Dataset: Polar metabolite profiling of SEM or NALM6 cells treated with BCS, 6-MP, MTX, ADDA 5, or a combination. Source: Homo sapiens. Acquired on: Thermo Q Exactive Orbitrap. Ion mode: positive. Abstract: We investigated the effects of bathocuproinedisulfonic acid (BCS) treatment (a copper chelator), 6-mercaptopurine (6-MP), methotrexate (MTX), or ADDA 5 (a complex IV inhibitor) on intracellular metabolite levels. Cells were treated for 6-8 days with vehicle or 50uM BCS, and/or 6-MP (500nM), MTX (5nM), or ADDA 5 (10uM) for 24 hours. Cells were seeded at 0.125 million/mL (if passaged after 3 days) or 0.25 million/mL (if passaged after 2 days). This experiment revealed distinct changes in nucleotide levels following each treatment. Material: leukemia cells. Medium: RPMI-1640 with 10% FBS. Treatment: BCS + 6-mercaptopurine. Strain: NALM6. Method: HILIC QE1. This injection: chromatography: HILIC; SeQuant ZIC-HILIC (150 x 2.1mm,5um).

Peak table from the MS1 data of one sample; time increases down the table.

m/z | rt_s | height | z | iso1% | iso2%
124.079 | 7 | 4.5e5 | - | - | -
124.096 | 7 | 3.5e5 | - | - | -
124.051 | 7 | 3.2e5 | - | - | -
397.165 | 7 | 2.7e5 | - | - | -
124.077 | 7 | 2.2e5 | - | - | -
195.185 | 7 | 9.3e4 | - | - | -
324.076 | 7 | 9.1e4 | - | - | -
145.133 | 8 | 5.8e4 | - | - | -
271.115 | 11 | 2.6e5 | - | - | -
610.280 | 11 | 2.1e5 | - | - | -
764.573 | 11 | 1.9e5 | - | - | -
534.295 | 11 | 1.7e5 | - | - | -
210.196 | 11 | 4.5e4 | - | - | -
184.133 | 14 | 4.3e4 | - | - | -
314.196 | 16 | 4.6e4 | - | - | -
251.088 | 17 | 5.2e4 | - | - | -
164.082 | 17 | 4.5e4 | - | - | -
81.045 | 19 | 7.8e5 | 1 | 5 | -
126.093 | 19 | 3.1e5 | - | - | -
271.095 | 19 | 2.9e5 | - | - | -
89.034 | 19 | 1.5e5 | - | - | -
98.068 | 19 | 1.3e5 | - | - | -
256.103 | 19 | 7.2e4 | - | - | -
123.446 | 19 | 7.2e4 | - | - | -
88.021 | 19 | 6.5e4 | - | - | -
165.077 | 19 | 6.5e4 | - | - | -
268.091 | 19 | 6.3e4 | - | - | -
73.040 | 19 | 5.8e4 | - | - | -
113.034 | 19 | 5.5e4 | - | - | -
185.055 | 19 | 5.3e4 | - | - | -
98.067 | 19 | 4.7e4 | - | - | -
307.267 | 19 | 4.6e4 | - | - | -
218.211 | 20 | 9.7e4 | - | - | -
331.339 | 20 | 9.3e4 | - | - | -
97.063 | 20 | 9.3e4 | - | - | -
274.273 | 22 | 2.2e5 | 1 | 19 | -
142.097 | 22 | 7.7e4 | - | - | -
427.166 | 23 | 6.1e4 | - | - | -
144.065 | 23 | 5.5e4 | - | - | -
165.983 | 23 | 4.2e4 | - | - | -
280.162 | 25 | 4.4e4 | - | - | -
156.102 | 26 | 4.5e4 | - | - | -
330.336 | 28 | 3.1e5 | - | - | -
359.371 | 28 | 2.7e5 | - | - | -
91.050 | 28 | 1.4e5 | - | - | -
124.062 | 28 | 6.2e4 | - | - | -
436.222 | 28 | 6.2e4 | - | - | -
88.050 | 28 | 5.6e4 | - | - | -
88.112 | 28 | 5.6e4 | - | - | -
609.223 | 28 | 4.8e4 | - | - | -
154.990 | 29 | 2.1e5 | - | - | -
109.063 | 29 | 6.2e4 | - | - | -
191.164 | 29 | 5.4e4 | - | - | -
533.292 | 31 | 3.9e5 | - | - | -
765.575 | 31 | 1.1e5 | - | - | -
449.366 | 31 | 8.1e4 | - | - | -
103.050 | 31 | 7.3e4 | - | - | -
202.043 | 31 | 7.0e4 | - | - | -
512.284 | 31 | 6.6e4 | - | - | -
268.115 | 31 | 5.9e4 | - | - | -
125.095 | 31 | 5.7e4 | - | - | -
123.100 | 31 | 5.4e4 | - | - | -
144.076 | 31 | 5.1e4 | - | - | -
137.046 | 31 | 4.4e4 | - | - | -
81.045 | 32 | 6.7e5 | - | - | -
124.732 | 32 | 6.9e4 | - | - | -
171.993 | 32 | 6.1e4 | - | - | -
161.096 | 32 | 4.4e4 | - | - | -
360.374 | 32 | 4.3e4 | - | - | -
214.090 | 34 | 5.8e4 | - | - | -
153.102 | 35 | 5.9e4 | - | - | -
78.956 | 35 | 5.2e4 | - | - | -
164.034 | 35 | 5.0e4 | - | - | -
327.007 | 35 | 5.0e4 | - | - | -
206.066 | 35 | 4.9e4 | - | - | -
73.076 | 37 | 1.7e5 | - | - | -
168.011 | 37 | 6.9e4 | - | - | -
165.029 | 37 | 6.5e4 | - | - | -
144.138 | 37 | 4.9e4 | - | - | -
163.133 | 37 | 4.8e4 | - | - | -
329.112 | 38 | 6.4e4 | - | - | -
180.065 | 38 | 6.1e4 | - | - | -
245.072 | 38 | 5.7e4 | - | - | -
210.094 | 38 | 5.4e4 | - | - | -
186.148 | 38 | 5.2e4 | - | - | -
343.147 | 40 | 7.1e4 | - | - | -
213.098 | 40 | 6.6e4 | - | - | -
176.139 | 40 | 6.5e4 | - | - | -
328.175 | 40 | 5.8e4 | - | - | -
124.072 | 41 | 2.4e5 | - | - | -
140.126 | 41 | 6.1e4 | - | - | -
329.004 | 41 | 5.0e4 | - | - | -
208.169 | 41 | 4.9e4 | - | - | -
214.143 | 41 | 4.2e4 | - | - | -
184.006 | 43 | 6.1e4 | - | - | -
162.066 | 43 | 4.7e4 | - | - | -
665.458 | 43 | 4.7e4 | - | - | -
152.047 | 43 | 4.1e4 | - | - | -
196.060 | 43 | 3.9e4 | - | - | -
124.122 | 44 | 3.2e5 | - | - | -
